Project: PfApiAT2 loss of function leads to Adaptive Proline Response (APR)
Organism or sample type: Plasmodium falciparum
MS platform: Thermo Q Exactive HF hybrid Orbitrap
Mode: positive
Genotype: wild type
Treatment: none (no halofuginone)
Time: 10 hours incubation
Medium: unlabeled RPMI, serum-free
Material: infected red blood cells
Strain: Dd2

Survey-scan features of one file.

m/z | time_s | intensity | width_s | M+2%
187.218 | 709 | 2.7e5 | 3 | -
72.081 | 711 | 1.6e6 | 1 | -
72.081 | 712 | 1.7e6 | 2 | -
146.159 | 712 | 4.8e5 | 9 | -
141.958 | 713 | 1.6e6 | 6 | -
186.213 | 713 | 5.8e5 | 5 | -
186.213 | 713 | 5.6e5 | 7 | -
146.159 | 713 | 5.3e5 | 5 | -
124.087 | 713 | 4.5e5 | 1 | -
343.706 | 713 | 4.2e5 | 5 | -
187.218 | 713 | 3.0e5 | 4 | -
214.100 | 715 | 3.6e5 | 7 | -
72.081 | 715 | 1.6e6 | 2 | -
370.252 | 717 | 7.8e5 | 6 | -
203.219 | 717 | 2.7e5 | 39 | -
163.133 | 717 | 1.5e6 | 5 | -
112.112 | 717 | 1.2e6 | 2 | -
125.986 | 718 | 1.2e6 | 4 | -
83.060 | 718 | 3.9e5 | 57 | -
118.086 | 718 | 1.5e6 | 18 | -
187.218 | 718 | 2.7e5 | 1 | -
112.112 | 719 | 1.3e6 | 7 | -
186.213 | 720 | 5.6e5 | 16 | -
146.159 | 720 | 4.9e5 | 8 | -
123.056 | 720 | 3.4e5 | 24 | -
214.079 | 722 | 4.5e5 | 105 | -
141.958 | 722 | 1.5e6 | 10 | -
214.100 | 722 | 3.4e5 | 6 | -
215.089 | 722 | 2.8e5 | 7 | -
112.051 | 722 | 7.5e5 | 7 | -
72.081 | 723 | 1.7e6 | 6 | -
344.065 | 723 | 8.7e5 | 6 | -
187.218 | 723 | 3.0e5 | 7 | -
124.087 | 724 | 5.0e5 | 6 | -
146.159 | 724 | 4.4e5 | 5 | -
214.098 | 726 | 3.9e5 | 9 | -
112.112 | 726 | 1.3e6 | 7 | -
146.160 | 727 | 5.0e5 | 7 | -
146.170 | 728 | 4.2e5 | 28 | -
705.880 | 729 | 2.6e5 | 1 | -
186.213 | 730 | 5.6e5 | 8 | -
102.128 | 730 | 4.8e5 | 91 | -
141.958 | 731 | 1.6e6 | 10 | -
107.070 | 731 | 3.9e5 | 120 | -
187.218 | 731 | 2.7e5 | 6 | -
118.086 | 731 | 1.5e6 | 9 | -
186.214 | 731 | 5.4e5 | 3 | -
124.087 | 731 | 5.1e5 | 6 | -
124.087 | 732 | 4.2e5 | 2 | -
72.081 | 733 | 1.5e6 | 2 | -
215.089 | 734 | 3.1e5 | 2 | -
118.086 | 734 | 1.4e6 | 7 | -
124.087 | 734 | 4.2e5 | 4 | -
163.133 | 736 | 1.6e6 | 16 | -
187.218 | 737 | 2.7e5 | 3 | -
72.081 | 737 | 1.4e6 | 3 | -
146.159 | 737 | 4.6e5 | 3 | -
186.213 | 737 | 5.7e5 | 10 | -
186.214 | 737 | 4.3e5 | 5 | -
112.112 | 738 | 1.2e6 | 16 | -
146.159 | 739 | 4.0e5 | 7 | -
187.218 | 740 | 2.9e5 | 5 | -
125.986 | 740 | 9.5e5 | 3 | -
118.086 | 741 | 1.4e6 | 3 | -
72.081 | 742 | 1.3e6 | 3 | -
125.986 | 742 | 1.3e6 | 10 | -
186.213 | 742 | 5.6e5 | 11 | -
141.958 | 744 | 1.4e6 | 11 | -
72.081 | 744 | 1.5e6 | 2 | -
146.159 | 744 | 4.0e5 | 2 | -
72.081 | 745 | 1.2e6 | 2 | -
146.159 | 745 | 3.8e5 | 5 | -
72.081 | 747 | 1.3e6 | 2 | -
118.086 | 747 | 1.5e6 | 6 | -
186.214 | 747 | 6.5e5 | 6 | -
124.087 | 747 | 5.1e5 | 15 | -
149.023 | 747 | 4.4e5 | 137 | -
187.218 | 747 | 3.4e5 | 9 | -
186.210 | 747 | 3.0e5 | 5 | -
186.230 | 748 | 6.4e5 | 63 | -
163.133 | 749 | 1.6e6 | 13 | -
72.081 | 749 | 1.4e6 | 6 | -
146.160 | 749 | 4.3e5 | 6 | -
118.086 | 749 | 1.3e6 | 2 | -
217.107 | 749 | 6.0e5 | 148 | -
146.159 | 750 | 4.2e5 | 10 | -
141.958 | 751 | 1.3e6 | 6 | -
125.986 | 752 | 1.1e6 | 2 | -
198.185 | 752 | 2.4e6 | 367 | -
163.133 | 752 | 1.7e6 | 2 | -
118.086 | 752 | 1.4e6 | 7 | -
186.213 | 752 | 5.7e5 | 10 | -
186.233 | 752 | 2.8e5 | 7 | -
112.112 | 753 | 1.0e6 | 2 | -
186.215 | 753 | 4.9e5 | 6 | -
72.081 | 755 | 1.3e6 | 1 | -
112.112 | 756 | 1.1e6 | 6 | -
214.100 | 756 | 3.9e5 | 41 | -
216.096 | 757 | 3.2e5 | 2 | -
187.218 | 757 | 2.9e5 | 6 | -
125.986 | 757 | 1.0e6 | 3 | -
141.958 | 757 | 1.4e6 | 2 | -
144.982 | 758 | 7.8e5 | 40 | -
141.958 | 759 | 1.7e6 | 10 | -
159.969 | 759 | 7.1e5 | 57 | -
186.214 | 759 | 5.5e5 | 5 | -
146.980 | 759 | 3.5e5 | 34 | -
146.160 | 759 | 3.5e5 | 2 | -
163.133 | 759 | 1.6e6 | 6 | -
186.213 | 759 | 5.1e5 | 5 | -
118.086 | 761 | 1.3e6 | 8 | -
187.218 | 761 | 2.7e5 | 1 | -
163.133 | 761 | 1.5e6 | 8 | -
72.081 | 761 | 1.2e6 | 3 | -
83.060 | 761 | 4.3e5 | 62 | -
112.112 | 763 | 1.0e6 | 5 | -
186.213 | 763 | 5.4e5 | 5 | -
146.159 | 763 | 3.9e5 | 10 | -
124.087 | 763 | 3.3e5 | 2 | -
72.081 | 765 | 1.1e6 | 8 | -
125.986 | 765 | 1.1e6 | 7 | -
146.172 | 765 | 2.7e5 | 2 | -
760.867 | 766 | 3.5e5 | 7 | -
118.086 | 766 | 1.1e6 | 3 | -
125.986 | 766 | 1.1e6 | 3 | -
684.681 | 766 | 3.1e5 | 6 | -
112.112 | 767 | 9.2e5 | 1 | -
760.310 | 767 | 6.3e5 | 7 | -
684.480 | 767 | 4.6e5 | 2 | -
760.200 | 767 | 3.5e5 | 1 | -
186.213 | 767 | 5.4e5 | 7 | -
684.781 | 767 | 3.4e5 | 3 | -
112.112 | 768 | 7.5e5 | 2 | -
214.080 | 768 | 4.8e5 | 79 | -
684.581 | 768 | 3.9e5 | 3 | -
760.755 | 768 | 5.0e5 | 6 | -
684.380 | 768 | 3.2e5 | 3 | -
141.958 | 768 | 1.1e6 | 14 | -
760.422 | 768 | 9.2e5 | 6 | -
163.133 | 769 | 1.5e6 | 2 | -
760.533 | 769 | 9.3e5 | 6 | -
124.087 | 771 | 4.1e5 | 7 | -
146.160 | 771 | 3.0e5 | 6 | -
118.086 | 771 | 1.2e6 | 3 | -
72.081 | 771 | 1.1e6 | 2 | -
125.986 | 772 | 1.0e6 | 5 | -
186.214 | 772 | 5.3e5 | 4 | -
72.081 | 774 | 1.1e6 | 2 | -
186.230 | 774 | 5.5e5 | 20 | -
187.218 | 774 | 2.6e5 | 5 | -
124.087 | 778 | 3.8e5 | 8 | -
187.218 | 778 | 3.1e5 | 7 | -
104.107 | 778 | 8.0e5 | 1 | -
163.133 | 779 | 1.6e6 | 13 | -
118.086 | 779 | 1.3e6 | 14 | -
72.081 | 779 | 1.2e6 | 2 | -
186.213 | 779 | 5.3e5 | 8 | -
112.112 | 780 | 9.3e5 | 11 | -
186.213 | 780 | 5.6e5 | 4 | -
72.081 | 780 | 1.2e6 | 1 | -
186.213 | 782 | 5.6e5 | 8 | -
141.958 | 783 | 1.2e6 | 5 | -
187.218 | 783 | 2.8e5 | 2 | -
72.081 | 783 | 1.2e6 | 5 | -
125.986 | 783 | 1.1e6 | 6 | -
186.214 | 784 | 5.3e5 | 3 | -
102.128 | 784 | 4.4e5 | 41 | -
130.142 | 784 | 4.0e5 | 20 | -
200.201 | 784 | 2.9e5 | 130 | -
187.218 | 784 | 2.9e5 | 2 | -
125.986 | 786 | 9.5e5 | 3 | -
187.218 | 787 | 3.0e5 | 3 | -
72.081 | 787 | 1.1e6 | 2 | -
125.986 | 788 | 8.9e5 | 2 | -
187.218 | 788 | 2.8e5 | 2 | -
130.142 | 789 | 3.4e5 | 38 | -
118.086 | 790 | 1.3e6 | 3 | -
125.986 | 790 | 9.9e5 | 1 | -
124.087 | 790 | 3.7e5 | 8 | -
72.081 | 790 | 1.2e6 | 4 | -
84.960 | 790 | 4.7e5 | 47 | -
141.958 | 791 | 9.6e5 | 4 | -
214.100 | 792 | 4.0e5 | 50 | -
187.218 | 792 | 2.9e5 | 2 | -
147.168 | 793 | 2.7e6 | 1 | -
141.958 | 793 | 1.1e6 | 2 | -
118.086 | 794 | 1.3e6 | 5 | -
187.218 | 794 | 2.9e5 | 2 | -
112.112 | 795 | 9.4e5 | 11 | -
141.958 | 795 | 9.9e5 | 4 | -
186.213 | 795 | 5.9e5 | 14 | -
118.086 | 796 | 1.3e6 | 3 | -
131.162 | 796 | 6.8e5 | 14 | -
72.081 | 797 | 1.1e6 | 3 | -
186.230 | 797 | 5.5e5 | 18 | -
114.092 | 797 | 4.1e5 | 52 | -
187.218 | 797 | 2.9e5 | 7 | -
124.087 | 800 | 3.8e5 | 12 | -
112.112 | 800 | 7.7e5 | 2 | -
186.214 | 800 | 6.4e5 | 13 | -
163.133 | 800 | 1.7e6 | 46 | -
280.187 | 800 | 4.1e5 | 9 | -
118.086 | 801 | 1.4e6 | 5 | -
141.958 | 802 | 1.3e6 | 6 | -
279.685 | 802 | 1.3e6 | 10 | -
72.081 | 802 | 1.0e6 | 5 | -
187.218 | 803 | 3.4e5 | 2 | -
186.214 | 804 | 6.5e5 | 4 | -
124.087 | 804 | 3.7e5 | 3 | -
118.086 | 804 | 1.2e6 | 2 | -
216.085 | 804 | 2.5e6 | 453 | -
118.086 | 806 | 1.3e6 | 8 | -
112.112 | 806 | 7.7e5 | 5 | -
215.089 | 806 | 3.1e5 | 3 | -
187.218 | 806 | 3.0e5 | 2 | -
72.081 | 807 | 1.1e6 | 8 | -
141.958 | 807 | 1.0e6 | 2 | -
187.218 | 808 | 2.8e5 | 2 | -
186.230 | 809 | 6.3e5 | 16 | -
216.095 | 809 | 2.7e5 | 13 | -
187.218 | 810 | 2.7e5 | 2 | -
202.216 | 811 | 2.7e6 | 158 | -
141.958 | 811 | 1.1e6 | 5 | -
112.112 | 811 | 9.3e5 | 3 | -
118.065 | 811 | 7.5e5 | 71 | -
124.087 | 811 | 3.5e5 | 6 | -
249.184 | 811 | 2.9e5 | 35 | -
279.158 | 811 | 2.7e5 | 31 | -
187.218 | 811 | 3.1e5 | 3 | -
112.112 | 812 | 9.1e5 | 2 | -
72.081 | 812 | 9.3e5 | 2 | -
186.213 | 813 | 6.4e5 | 10 | -
146.159 | 813 | 3.1e5 | 18 | -
141.000 | 814 | 2.1e6 | 316 | -
125.986 | 815 | 1.0e6 | 4 | -
141.958 | 815 | 9.8e5 | 5 | -
112.112 | 815 | 8.5e5 | 7 | -
124.087 | 815 | 3.6e5 | 14 | -
187.218 | 816 | 3.0e5 | 2 | -
214.081 | 816 | 3.7e5 | 28 | -
118.086 | 817 | 1.3e6 | 3 | -
186.213 | 817 | 5.1e5 | 7 | -
186.230 | 818 | 5.8e5 | 10 | -
186.214 | 818 | 5.4e5 | 4 | -
187.218 | 818 | 3.0e5 | 2 | -
104.107 | 819 | 2.7e5 | 4 | -
118.086 | 819 | 1.2e6 | 2 | -
125.986 | 819 | 9.6e5 | 3 | -
72.081 | 819 | 9.0e5 | 2 | -
118.086 | 820 | 1.2e6 | 5 | -
187.218 | 821 | 2.9e5 | 3 | -
125.986 | 821 | 9.0e5 | 2 | -
203.223 | 822 | 2.2e6 | 46 | -
72.081 | 822 | 7.7e5 | 4 | -
186.213 | 822 | 5.0e5 | 7 | -
83.060 | 822 | 3.3e5 | 6 | -
141.958 | 823 | 1.4e6 | 9 | -
125.986 | 824 | 1.1e6 | 12 | -
688.409 | 827 | 3.3e5 | 2 | -
689.500 | 828 | 2.7e5 | 2 | -
719.283 | 829 | 3.0e5 | 2 | -
756.644 | 829 | 2.7e5 | 8 | -
794.367 | 829 | 3.1e5 | 3 | -
798.103 | 830 | 3.1e5 | 4 | -
722.333 | 830 | 4.6e5 | 1 | -
797.526 | 830 | 3.0e5 | 3 | -
799.732 | 830 | 2.8e5 | 3 | -
799.367 | 830 | 3.4e5 | 2 | -
758.246 | 830 | 3.3e5 | 8 | -
722.238 | 830 | 4.4e5 | 3 | -
759.398 | 830 | 3.3e5 | 2 | -
798.051 | 830 | 2.9e5 | 1 | -
721.000 | 831 | 4.2e5 | 3 | -
765.453 | 831 | 3.2e5 | 2 | -
796.367 | 831 | 2.8e5 | 2 | -
722.380 | 831 | 4.0e5 | 5 | -
722.476 | 832 | 3.9e5 | 2 | -
758.699 | 832 | 2.8e5 | 2 | -
797.473 | 832 | 5.4e5 | 2 | -
757.700 | 832 | 3.3e5 | 4 | -
798.574 | 832 | 3.2e5 | 2 | -
756.298 | 832 | 2.7e5 | 5 | -
718.425 | 832 | 2.7e5 | 5 | -
754.295 | 832 | 3.1e5 | 5 | -
799.314 | 832 | 3.1e5 | 10 | -
755.099 | 832 | 3.0e5 | 3 | -
720.428 | 832 | 2.9e5 | 3 | -
765.352 | 833 | 4.0e5 | 2 | -
720.572 | 833 | 3.3e5 | 3 | -
685.952 | 833 | 2.7e5 | 5 | -
688.818 | 833 | 4.4e5 | 5 | -
798.473 | 833 | 3.9e5 | 7 | -
797.573 | 833 | 2.8e5 | 2 | -
723.380 | 833 | 2.8e5 | 5 | -
720.952 | 833 | 2.7e5 | 6 | -
794.314 | 833 | 4.3e5 | 4 | -
722.237 | 833 | 3.9e5 | 1 | -
631.252 | 833 | 3.0e5 | 4 | -
795.422 | 833 | 3.0e5 | 1 | -
758.896 | 833 | 2.9e5 | 1 | -
719.046 | 833 | 2.8e5 | 7 | -
796.525 | 833 | 3.0e5 | 4 | -
757.599 | 834 | 9.3e5 | 1 | -
756.697 | 834 | 5.6e5 | 2 | -
758.547 | 834 | 3.5e5 | 5 | -
687.770 | 834 | 3.0e5 | 7 | -
658.436 | 834 | 2.9e5 | 3 | -
798.632 | 834 | 3.3e5 | 2 | -
797.998 | 834 | 2.8e5 | 4 | -
794.215 | 834 | 5.1e5 | 2 | -
758.298 | 834 | 4.3e5 | 3 | -
754.399 | 834 | 3.5e5 | 5 | -
795.311 | 834 | 3.1e5 | 2 | -
793.998 | 834 | 2.9e5 | 2 | -
719.667 | 834 | 2.9e5 | 1 | -
793.364 | 834 | 2.8e5 | 3 | -
794.264 | 834 | 5.3e5 | 3 | -
721.667 | 834 | 4.7e5 | 3 | -
795.521 | 834 | 3.7e5 | 4 | -
753.498 | 834 | 3.6e5 | 4 | -
759.348 | 834 | 3.0e5 | 2 | -
719.093 | 834 | 2.9e5 | 2 | -
794.468 | 835 | 4.1e5 | 3 | -
754.848 | 835 | 3.6e5 | 2 | -
796.630 | 835 | 2.8e5 | 5 | -
720.620 | 835 | 5.9e5 | 2 | -
758.648 | 835 | 5.3e5 | 2 | -
755.594 | 835 | 3.8e5 | 2 | -
799.472 | 835 | 3.6e5 | 3 | -
687.862 | 835 | 2.8e5 | 2 | -
759.499 | 835 | 3.9e5 | 3 | -
798.366 | 836 | 5.8e5 | 2 | -
794.783 | 836 | 5.8e5 | 3 | -
754.297 | 836 | 4.4e5 | 5 | -
795.576 | 836 | 4.1e5 | 3 | -
794.101 | 836 | 3.9e5 | 4 | -
758.750 | 836 | 3.5e5 | 3 | -
755.104 | 836 | 3.2e5 | 2 | -
631.334 | 836 | 3.6e5 | 5 | -
796.053 | 836 | 3.3e5 | 5 | -
687.727 | 836 | 3.2e5 | 3 | -
720.903 | 836 | 3.0e5 | 2 | -
689.545 | 836 | 3.0e5 | 1 | -
720.380 | 836 | 5.9e5 | 3 | -
795.418 | 836 | 4.8e5 | 2 | -
799.258 | 836 | 4.6e5 | 3 | -
658.480 | 836 | 4.0e5 | 4 | -
794.573 | 836 | 3.6e5 | 2 | -
720.523 | 836 | 6.0e5 | 2 | -
798.526 | 836 | 5.0e5 | 2 | -
794.159 | 836 | 4.7e5 | 2 | -
756.250 | 836 | 4.3e5 | 3 | -
757.696 | 836 | 3.1e5 | 2 | -
757.048 | 837 | 1.4e6 | 2 | -
658.610 | 837 | 9.0e5 | 4 | -
754.348 | 837 | 5.7e5 | 2 | -
754.446 | 837 | 5.4e5 | 4 | -
757.750 | 837 | 4.2e5 | 2 | -
631.126 | 837 | 4.0e5 | 2 | -
756.897 | 837 | 3.9e5 | 2 | -
755.742 | 837 | 2.8e5 | 4 | -
722.808 | 837 | 2.8e5 | 2 | -
658.696 | 837 | 1.4e6 | 1 | -
797.578 | 837 | 6.8e5 | 1 | -
798.418 | 837 | 5.9e5 | 2 | -
658.826 | 837 | 5.6e5 | 4 | -
689.498 | 837 | 3.6e5 | 5 | -
793.371 | 837 | 3.5e5 | 2 | -
755.094 | 837 | 3.4e5 | 2 | -
720.855 | 837 | 3.2e5 | 1 | -
719.286 | 837 | 2.8e5 | 2 | -
756.998 | 837 | 8.7e5 | 9 | -
658.523 | 837 | 7.6e5 | 4 | -
721.666 | 837 | 4.2e5 | 2 | -
796.735 | 837 | 3.9e5 | 2 | -
754.646 | 837 | 3.6e5 | 3 | -
795.103 | 837 | 3.4e5 | 3 | -
756.698 | 837 | 6.1e5 | 3 | -
756.447 | 837 | 6.0e5 | 2 | -
756.149 | 837 | 4.0e5 | 1 | -
686.453 | 837 | 3.9e5 | 3 | -
759.346 | 837 | 3.5e5 | 4 | -
795.679 | 837 | 3.2e5 | 1 | -
687.816 | 837 | 3.2e5 | 3 | -
794.792 | 837 | 3.0e5 | 3 | -
658.437 | 837 | 3.0e5 | 2 | -
657.911 | 837 | 2.8e5 | 4 | -
658.740 | 838 | 1.0e6 | 4 | -
720.571 | 838 | 5.3e5 | 4 | -
794.625 | 838 | 4.5e5 | 2 | -
798.577 | 838 | 4.4e5 | 4 | -
794.048 | 838 | 3.9e5 | 2 | -
631.251 | 838 | 3.6e5 | 3 | -
754.849 | 838 | 3.1e5 | 4 | 101
794.999 | 838 | 2.8e5 | 3 | -
688.774 | 838 | 7.8e5 | 2 | -
794.470 | 838 | 4.8e5 | 4 | -
718.475 | 838 | 4.7e5 | 3 | -
719.094 | 838 | 4.0e5 | 3 | -
793.050 | 838 | 3.3e5 | 2 | -
